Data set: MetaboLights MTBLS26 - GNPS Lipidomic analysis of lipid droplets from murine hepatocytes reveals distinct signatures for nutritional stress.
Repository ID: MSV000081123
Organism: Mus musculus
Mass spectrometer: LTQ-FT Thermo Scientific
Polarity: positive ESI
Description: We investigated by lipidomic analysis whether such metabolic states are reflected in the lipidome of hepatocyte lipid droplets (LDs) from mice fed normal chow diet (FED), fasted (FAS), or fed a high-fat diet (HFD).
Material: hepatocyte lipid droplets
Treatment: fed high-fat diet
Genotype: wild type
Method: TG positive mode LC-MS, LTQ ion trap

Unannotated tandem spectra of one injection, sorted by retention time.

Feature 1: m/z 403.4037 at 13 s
226.8646 27
252.8182 11
291.0489 24
328.6769 29
343.0909 12
344.0624 60
358.2657 72
361.8087 100
385.2374 26
386.0912 78
386.6833 24

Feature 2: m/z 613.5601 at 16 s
209.0872 6
268.0486 4
269.0084 4
281.9962 4
312.9035 5
314.3492 15
340.3419 8
342.1519 8
355.0671 37
356.0525 47
356.9990 84
358.0764 100
494.5563 5
518.8134 5
578.5828 18
594.8035 10
595.3036 11
596.6028 12

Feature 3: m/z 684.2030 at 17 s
267.0757 3
280.9934 3
341.0718 26
355.0827 19
428.9554 100
630.5762 4
666.3073 5

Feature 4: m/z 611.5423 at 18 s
221.1532 4
222.0535 3
267.0049 8
268.1114 7
281.1745 7
282.1673 3
313.3513 3
314.2502 4
355.0109 84
355.9529 100
576.3848 11
577.8702 3
593.4584 3
594.2083 4

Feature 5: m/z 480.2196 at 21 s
262.8498 100
433.7875 16
434.5186 26

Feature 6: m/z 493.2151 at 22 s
134.9532 6
217.2634 12
247.2849 11
275.8261 100
293.3490 11
317.2727 3
318.6874 6
337.3979 6
339.1442 6
346.9490 7
401.4097 7
413.9644 6
443.5040 5
444.0079 13
445.9608 9
447.1811 26
457.1374 28
475.6589 46

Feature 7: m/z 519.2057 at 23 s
145.1818 2
245.2208 6
263.3255 6
265.0941 16
279.1818 2
281.1231 100
298.6925 10
357.0005 8
372.9160 10
415.1397 7
450.7273 3
460.8977 5
465.7273 2
472.8672 7
483.4134 28
487.2342 6
501.4574 35
502.9582 73

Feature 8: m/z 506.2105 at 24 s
194.2263 15
265.1393 15
282.0947 20
282.9628 64
284.1813 60
293.2884 31
296.1377 12
343.7273 7
375.9427 14
438.0451 12
456.7013 100
458.8612 15
460.0539 26
470.6768 38
474.0411 11
488.1212 87
489.0539 49
489.7769 13

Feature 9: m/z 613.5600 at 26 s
222.0927 8
266.9538 3
269.9073 5
281.2120 11
283.2040 7
342.2416 8
355.0844 32
355.9792 46
356.9860 88
358.0991 100
491.9290 6
494.4097 4
506.0497 3
544.8196 5
566.8011 6
578.6254 8
595.2512 9
596.2238 21

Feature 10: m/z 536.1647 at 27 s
221.0910 4
281.0130 54
502.8871 44
518.7395 100
519.3136 4

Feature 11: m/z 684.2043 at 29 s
221.1438 2
266.9688 3
340.9575 27
355.0030 13
411.4381 3
428.9574 100
444.7518 2
489.0452 2
494.5439 2

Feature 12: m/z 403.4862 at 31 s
218.1379 9
249.0413 18
251.0733 32
252.9581 11
297.3175 9
317.9558 11
328.9398 36
335.0590 79
335.7809 12
341.0000 7
342.8606 14
345.2306 13
351.7714 14
357.0140 29
359.8168 23
367.1866 16
385.3173 100
385.9892 75

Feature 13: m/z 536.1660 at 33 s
221.1556 3
281.0033 47
298.6931 5
502.8486 29
518.7375 100

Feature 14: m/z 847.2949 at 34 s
261.2699 8
313.3504 10
517.5845 5
547.5977 28
549.3460 27
549.8465 6
573.5883 100
575.4135 78
601.6786 33
603.3871 10
829.2305 30
829.8336 32

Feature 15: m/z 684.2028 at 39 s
221.0378 3
267.0414 6
281.1382 4
341.0379 30
355.1233 24
384.2337 4
428.9170 100
444.9619 4
494.5277 2
666.6553 5

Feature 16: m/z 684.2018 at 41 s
267.0939 4
281.0651 4
341.0189 31
354.9653 24
383.2835 3
409.4557 3
411.2823 5
428.9520 100
666.8011 7

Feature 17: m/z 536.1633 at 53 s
221.1479 3
280.9960 61
298.7585 5
502.8515 39
518.7614 100

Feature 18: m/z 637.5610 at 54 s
246.2218 12
280.3202 10
337.3165 11
339.1818 3
363.2191 12
366.0000 3
381.2625 13
391.3243 7
414.8567 9
452.0000 4
549.7273 3
565.9292 17
583.2728 4
583.9796 79
594.2390 8
602.5768 100
619.2325 15
620.4813 36

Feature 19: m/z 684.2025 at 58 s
207.0889 3
266.9531 2
281.1892 2
340.9600 32
354.9678 23
383.1270 4
410.2788 2
428.9711 100
445.0764 5
666.5109 4

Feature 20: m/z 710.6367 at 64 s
411.3974 83
437.2751 100
439.3702 63
465.1660 24
467.4100 23
477.4918 5
493.2289 5
521.1818 2
549.5005 46
577.4478 40
619.5905 18
638.8182 2
652.1416 5
656.8135 17
673.0000 2
693.6113 12

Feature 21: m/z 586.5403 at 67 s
229.1378 8
285.1853 12
311.0405 10
313.1874 100
315.0909 4
341.3658 19
367.3240 9
397.3992 9
400.4579 15
425.2275 7
439.3926 47
453.4629 33
477.2361 10
523.2366 8
528.1356 9
551.2728 4
567.9091 3
569.3325 7

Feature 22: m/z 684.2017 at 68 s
221.1933 3
267.0060 2
281.1213 4
325.2932 2
340.9654 46
355.1012 17
358.7559 3
384.2684 2
386.3703 2
410.3316 5
428.9283 100
444.8110 3
666.6819 3

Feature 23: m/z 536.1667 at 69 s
221.1608 3
280.9962 58
298.3450 3
502.8606 36
518.7454 100

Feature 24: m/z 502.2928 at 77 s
229.1511 5
269.2057 4
287.3365 4
361.1848 100
441.1239 4
467.3882 27
484.1339 57
484.8154 3

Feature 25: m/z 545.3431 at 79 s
184.0918 68
185.1676 15
370.3924 2
526.2799 5
527.2632 100

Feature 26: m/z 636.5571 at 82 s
241.2356 2
337.1385 3
337.7617 3
339.3270 31
365.1045 6
392.6811 2
413.0551 3
461.2259 2
465.4046 3
477.3792 5
499.2315 3
505.3268 3
573.4971 13
576.5471 5
600.9811 9
601.5590 100
619.4691 66

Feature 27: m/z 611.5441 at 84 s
221.1699 10
222.1560 2
267.0393 5
268.0797 6
281.1643 4
282.1190 5
338.3634 4
355.0310 63
355.9996 100
372.0158 6
416.0089 2
576.5439 7
577.9115 2
593.9453 11

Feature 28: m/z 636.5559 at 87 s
237.2289 3
321.2227 3
337.2653 15
339.2577 50
415.3265 4
433.2230 3
449.2325 4
461.3197 3
517.3995 3
601.4864 100
619.4261 75

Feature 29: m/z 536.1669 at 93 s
221.1689 4
280.9732 47
322.7971 3
502.8473 40
518.7757 100

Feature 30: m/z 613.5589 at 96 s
220.9891 6
222.9501 19
269.9205 6
284.1271 20
313.1682 9
314.3865 7
339.0919 7
342.3609 7
355.0753 23
355.9475 100
357.0211 96
357.9191 82
372.1833 10
466.1386 6
557.4023 5
578.5695 33
595.5696 12
596.2325 20
